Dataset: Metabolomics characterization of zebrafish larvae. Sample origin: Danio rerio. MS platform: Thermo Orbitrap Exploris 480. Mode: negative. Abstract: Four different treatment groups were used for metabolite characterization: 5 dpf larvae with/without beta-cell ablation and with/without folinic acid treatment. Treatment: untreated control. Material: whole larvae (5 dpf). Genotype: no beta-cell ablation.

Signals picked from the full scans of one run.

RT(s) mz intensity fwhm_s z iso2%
271 159.939 2.0e5 25 - -
272 229.997 1.9e5 31 - -
272 760.492 9.8e4 28 - -
272 298.042 5.7e4 28 - -
272 79.030 5.6e5 11 - -
272 228.000 5.2e5 37 - -
272 95.025 3.2e5 26 - -
272 362.072 2.8e5 26 - -
272 254.015 2.5e5 41 - -
272 294.056 1.2e5 22 - -
272 376.088 9.1e4 19 - -
272 204.942 8.1e4 20 - -
272 282.252 8.0e4 33 - -
272 178.037 7.1e4 14 - -
272 207.040 6.7e4 15 - -
272 197.046 6.5e4 38 - -
272 588.170 6.0e4 20 - -
273 294.062 3.2e5 29 - -
273 294.113 1.3e5 22 - -
273 122.025 1.2e5 14 - -
273 103.015 1.0e5 11 - -
273 206.068 8.7e4 21 - -
273 280.031 7.5e4 21 - -
273 297.092 6.8e4 17 - -
274 208.986 2.3e5 41 - -
274 564.344 6.6e4 26 - -
274 149.995 6.4e4 60 - -
274 244.985 6.1e4 48 - -
274 226.012 6.0e4 38 - -
275 80.965 5.5e5 3 - -
275 116.929 4.8e5 57 - -
275 845.544 3.3e5 45 1 -
275 141.020 1.5e5 32 - -
275 210.983 8.1e4 31 - -
275 245.103 6.8e4 18 - -
275 185.082 5.8e4 13 - -
276 110.976 6.3e5 3 - -
276 88.004 5.2e5 19 - -
276 862.560 1.1e5 18 1 -
276 104.025 3.4e5 23 - -
276 338.074 8.4e4 18 - -
276 347.049 7.2e4 10 - -
276 174.982 6.9e4 59 - -
276 129.042 6.3e4 18 - -
276 761.495 5.5e4 35 - -
277 112.972 5.9e4 11 - -
278 151.040 1.9e5 48 - -
279 346.046 5.4e5 10 - -
279 105.017 7.8e4 28 - -
279 85.030 3.2e5 43 - -
279 145.014 1.3e5 39 - -
279 189.004 7.6e4 34 - -
280 102.010 2.2e5 50 - -
280 222.063 8.1e4 27 - -
281 196.045 1.6e5 18 - -
281 849.546 1.1e5 31 - -
281 406.067 5.6e5 12 1 -
281 216.015 4.3e5 25 - -
281 303.003 2.7e5 13 1 -
281 109.041 2.1e5 52 - -
281 315.003 7.8e4 9 - -
281 398.109 5.7e4 37 - -
281 112.015 5.6e4 22 - -
282 189.034 1.5e5 20 - -
282 486.111 8.4e4 24 - -
283 257.078 5.7e4 23 - -
283 103.015 1.2e5 7 - -
285 294.101 2.3e5 6 - -
285 494.254 9.2e4 12 2 -
285 237.055 6.8e4 19 - -
285 111.009 4.4e5 18 - -
285 468.101 1.3e5 24 1 -
285 667.087 6.9e4 42 - -
287 71.014 1.5e5 24 - -
287 237.025 1.0e5 33 - -
287 79.030 4.5e5 7 - -
287 112.988 3.4e5 35 - -
287 106.041 1.5e5 89 - -
287 83.014 8.5e4 25 - -
287 295.031 6.9e4 20 - -
288 80.965 5.0e5 7 - -
289 103.004 1.5e5 56 - -
289 481.247 1.5e5 31 - -
289 295.067 1.3e5 27 - -
289 837.524 1.2e5 37 - -
289 347.026 8.5e4 20 - -
289 269.106 6.6e4 20 - -
289 191.020 3.5e5 46 1 -
289 142.999 3.0e5 37 - -
289 103.015 1.0e5 6 - -
289 200.998 1.0e5 16 - -
289 377.055 9.8e4 28 - -
289 219.015 8.2e4 27 - -
289 482.756 6.0e4 27 - -
290 111.009 4.2e5 5 - -
290 234.026 2.9e5 29 - -
291 200.024 7.3e4 13 - -
292 129.019 6.1e5 38 - -
292 172.098 1.9e5 18 - -
292 482.254 9.2e4 27 - -
